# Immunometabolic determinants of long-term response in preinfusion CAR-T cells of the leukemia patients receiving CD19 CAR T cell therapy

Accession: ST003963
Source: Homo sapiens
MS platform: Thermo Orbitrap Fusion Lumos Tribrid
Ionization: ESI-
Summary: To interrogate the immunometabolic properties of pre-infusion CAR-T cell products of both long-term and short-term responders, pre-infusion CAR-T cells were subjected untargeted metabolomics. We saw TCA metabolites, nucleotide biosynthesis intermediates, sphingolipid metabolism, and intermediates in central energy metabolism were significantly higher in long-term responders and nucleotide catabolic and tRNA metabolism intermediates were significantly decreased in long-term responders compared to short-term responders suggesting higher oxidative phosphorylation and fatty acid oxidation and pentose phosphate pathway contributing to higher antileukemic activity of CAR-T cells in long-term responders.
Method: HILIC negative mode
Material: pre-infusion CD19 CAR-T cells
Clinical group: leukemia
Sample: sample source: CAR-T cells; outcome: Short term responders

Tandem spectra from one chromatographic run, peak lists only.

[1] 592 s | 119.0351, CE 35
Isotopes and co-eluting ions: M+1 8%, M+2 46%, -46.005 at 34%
59.0134 100

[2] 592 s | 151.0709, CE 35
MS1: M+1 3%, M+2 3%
59.0135 16
86.0511 34
88.0667 100
106.0773 98
107.0498 4
123.0447 4
123.0562 4
136.0163 5
151.0704 35

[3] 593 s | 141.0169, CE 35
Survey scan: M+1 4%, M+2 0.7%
59.0135 100

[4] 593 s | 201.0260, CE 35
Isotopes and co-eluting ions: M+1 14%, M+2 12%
59.0135 100
157.0354 4
201.0252 7

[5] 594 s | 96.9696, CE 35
78.9587 100
96.9692 8

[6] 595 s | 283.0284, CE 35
59.0135 100
78.9587 9
157.0354 11
159.0144 4
201.0250 83

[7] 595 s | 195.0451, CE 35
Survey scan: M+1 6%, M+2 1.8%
60.0530 11
61.0594 6
78.9587 85
87.0418 10
88.0147 35
88.0480 31
89.0209 64
89.0542 17
90.0272 10
96.9692 98
112.0146 40
113.0209 100
114.0271 78
132.0378 6
158.9246 4
195.0443 19

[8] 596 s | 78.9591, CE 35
50.7145 2
52.9906 1
62.9638 3
67.6797 1
78.9587 100

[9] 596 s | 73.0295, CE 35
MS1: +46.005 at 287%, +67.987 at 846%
69.1229 26
73.0292 100

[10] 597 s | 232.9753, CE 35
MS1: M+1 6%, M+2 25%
59.0136 100
154.9473 18
172.9575 7
188.9853 7
214.9137 32

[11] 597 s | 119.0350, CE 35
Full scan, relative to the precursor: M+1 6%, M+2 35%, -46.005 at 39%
59.0135 100

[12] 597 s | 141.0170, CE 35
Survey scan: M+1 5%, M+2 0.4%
59.0135 100

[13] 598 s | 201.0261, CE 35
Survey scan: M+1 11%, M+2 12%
59.0135 100
157.0355 4
201.0252 8

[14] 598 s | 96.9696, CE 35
78.9587 100
96.9693 8

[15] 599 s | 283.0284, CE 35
59.0136 85
78.9588 12
157.0352 9
200.9545 5
201.0251 100

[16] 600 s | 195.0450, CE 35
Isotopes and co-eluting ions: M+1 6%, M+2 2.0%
60.0530 12
61.0593 9
68.0249 5
78.9587 60
87.0416 14
88.0146 31
88.0479 31
89.0209 63
89.0542 13
90.0272 11
96.9691 88
112.0145 42
113.0208 100
114.0270 72
132.0378 6
195.0441 25

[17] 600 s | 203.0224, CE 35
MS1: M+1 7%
59.0136 100
203.0225 7

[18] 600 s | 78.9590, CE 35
50.7141 1
50.7154 1
60.0169 1
62.9638 4
70.0689 1
78.9588 100

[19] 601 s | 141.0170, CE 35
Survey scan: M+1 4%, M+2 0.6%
59.0135 100

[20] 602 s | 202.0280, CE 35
59.0135 100
60.0169 13
202.0265 8

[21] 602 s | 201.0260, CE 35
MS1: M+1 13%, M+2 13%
59.0135 100
201.0252 8

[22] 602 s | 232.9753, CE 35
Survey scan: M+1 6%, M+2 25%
59.0135 100
154.9470 18
172.9572 6
188.9852 6
214.9133 31

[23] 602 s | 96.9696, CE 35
78.9588 100
96.9693 8

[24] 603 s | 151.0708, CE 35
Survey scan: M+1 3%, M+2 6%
59.0135 14
86.0510 34
88.0667 93
106.0772 100
109.0406 4
123.0561 4
151.0702 30

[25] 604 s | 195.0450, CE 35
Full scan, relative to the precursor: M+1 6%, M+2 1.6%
60.0530 13
61.0593 9
78.9587 59
87.0416 9
88.0146 30
88.0479 32
89.0209 67
89.0542 15
90.0271 12
96.9691 68
112.0146 41
113.0208 100
114.0271 73
132.0377 7
195.0443 21

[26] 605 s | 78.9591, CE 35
50.7146 2
51.0015 1
57.1033 1
62.9637 4
74.4559 1
78.9587 100

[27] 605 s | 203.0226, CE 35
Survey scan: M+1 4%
59.0135 100
203.0225 6

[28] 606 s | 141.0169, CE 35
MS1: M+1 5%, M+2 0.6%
59.0135 100

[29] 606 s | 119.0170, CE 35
59.0135 100

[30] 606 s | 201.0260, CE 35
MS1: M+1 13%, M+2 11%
59.0135 100
159.0145 5
201.0249 9
